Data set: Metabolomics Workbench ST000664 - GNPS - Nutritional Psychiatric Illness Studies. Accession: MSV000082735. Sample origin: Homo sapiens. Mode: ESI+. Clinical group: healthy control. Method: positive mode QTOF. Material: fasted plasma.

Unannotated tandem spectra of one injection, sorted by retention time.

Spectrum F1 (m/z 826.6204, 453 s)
# High
184.073
# Mid
185.076 / 767.492 / 768.589
# Low
664.618 / 766.490 / 767.523 / 808.650

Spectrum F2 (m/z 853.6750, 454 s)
# High
795.602 / 853.669
# Mid
184.074 / 670.608 / 794.594
# Low
793.515 / 794.509

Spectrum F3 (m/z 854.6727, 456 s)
# High
796.619 / 854.673
# Mid
184.073

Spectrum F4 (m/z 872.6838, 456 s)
# High
814.629
# Mid
184.074 / 872.678

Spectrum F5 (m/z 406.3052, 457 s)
# High
406.308
# Mid
118.919 / 162.945 / 207.035 / 223.072 / 236.241 / 250.258 / 389.112 / 397.297 / 397.311
# Low
184.074 / 196.041 / 371.298

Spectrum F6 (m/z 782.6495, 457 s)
# High
184.074 / 602.584 / 764.636
# Mid
262.253 / 584.571 / 599.501 / 620.596 / 641.580 / 723.491 / 723.548 / 780.036
# Low
572.577 / 586.593 / 599.559

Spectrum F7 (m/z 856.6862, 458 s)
# High
798.635 / 856.674
# Mid
184.074

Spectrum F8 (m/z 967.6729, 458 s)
# High
773.649
# Mid
184.074 / 967.678

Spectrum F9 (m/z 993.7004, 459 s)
# High
799.664 / 993.689
# Mid
184.074

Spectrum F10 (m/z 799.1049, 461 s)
# High
184.074
# Low
781.655

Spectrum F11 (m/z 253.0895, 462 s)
# High
59.063 / 116.969 / 195.036
# Mid
134.979 / 253.090

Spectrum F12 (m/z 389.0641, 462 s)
# High
116.968 / 195.036
# Mid
371.054 / 389.063
# Low
134.979

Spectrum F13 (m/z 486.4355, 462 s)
# High
165.090 / 429.365 / 486.430
# Low
179.110 / 205.123 / 456.273

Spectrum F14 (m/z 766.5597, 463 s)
# High
184.075 / 361.276 / 406.302 / 406.324 / 581.537 / 625.557
# Mid
185.076 / 269.238 / 484.292 / 707.459 / 748.723

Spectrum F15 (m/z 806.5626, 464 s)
# High
748.618 / 806.566
# Mid
184.073

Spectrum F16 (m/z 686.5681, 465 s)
# High
339.288 / 387.290 / 669.530 / 669.555 / 686.566
# Mid
295.258 / 313.248 / 315.271 / 337.279 / 365.306 / 389.305 / 651.519 / 651.549
# Low
67.056 / 95.088 / 119.086 / 135.115 / 147.114 / 157.103 / 185.133 / 193.153 / 201.157 / 297.255 / 313.257 / 339.315 / 391.326

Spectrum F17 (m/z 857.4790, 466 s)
# High
799.665
# Mid
184.074

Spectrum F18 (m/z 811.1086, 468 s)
# High
184.073 / 627.588 / 751.579
# Mid
626.583 / 628.588 / 750.574 / 752.583 / 787.661
# Low
769.649

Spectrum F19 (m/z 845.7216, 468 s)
# High
787.665
# Mid
184.074 / 845.719

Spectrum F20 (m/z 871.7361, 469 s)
# High
813.680
# Mid
184.074 / 871.735

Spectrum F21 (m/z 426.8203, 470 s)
# High
426.823
# Mid
162.947 / 184.073 / 264.270 / 417.316 / 417.816
# Low
67.055 / 86.096 / 91.059 / 112.015 / 118.921 / 136.932 / 136.942 / 166.062 / 180.957 / 222.023 / 240.028 / 265.258 / 265.270 / 285.688 / 374.376 / 388.271 / 404.310 / 417.344 / 417.788 / 418.305

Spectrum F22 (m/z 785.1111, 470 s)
# High
184.072
# Low
643.586 / 725.500 / 726.503

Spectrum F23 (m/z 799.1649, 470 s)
# High
184.073 / 787.668 / 788.668
# Mid
626.585 / 627.584 / 750.577 / 751.587 / 781.662 / 799.154

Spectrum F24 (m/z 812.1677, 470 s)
# High
184.073 / 750.571 / 787.667 / 788.671 / 809.648 / 810.646 / 812.170
# Mid
185.075 / 626.581 / 627.588 / 628.583 / 652.602 / 653.600 / 751.581 / 752.583 / 776.592 / 777.593
# Low
753.573

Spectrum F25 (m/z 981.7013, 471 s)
# High
787.665
# Mid
184.073 / 981.691

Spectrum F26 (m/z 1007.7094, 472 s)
# High
813.682
# Mid
184.073 / 1007.706

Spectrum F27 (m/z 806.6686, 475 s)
# High
184.073 / 665.584 / 748.617
# Mid
361.273 / 387.288 / 415.319 / 420.322 / 446.337 / 777.103
# Low
586.589 / 604.602

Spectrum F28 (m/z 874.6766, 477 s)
# High
816.651 / 874.668
# Mid
184.073
# Low
815.687

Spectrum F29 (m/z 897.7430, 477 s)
# High
839.696
# Mid
184.073
# Low
838.585

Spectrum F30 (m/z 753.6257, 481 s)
# High
633.472 / 693.495 / 753.636
# Mid
321.210 / 339.225 / 377.230 / 694.487 / 723.586 / 724.084
# Low
59.063 / 339.285 / 634.460
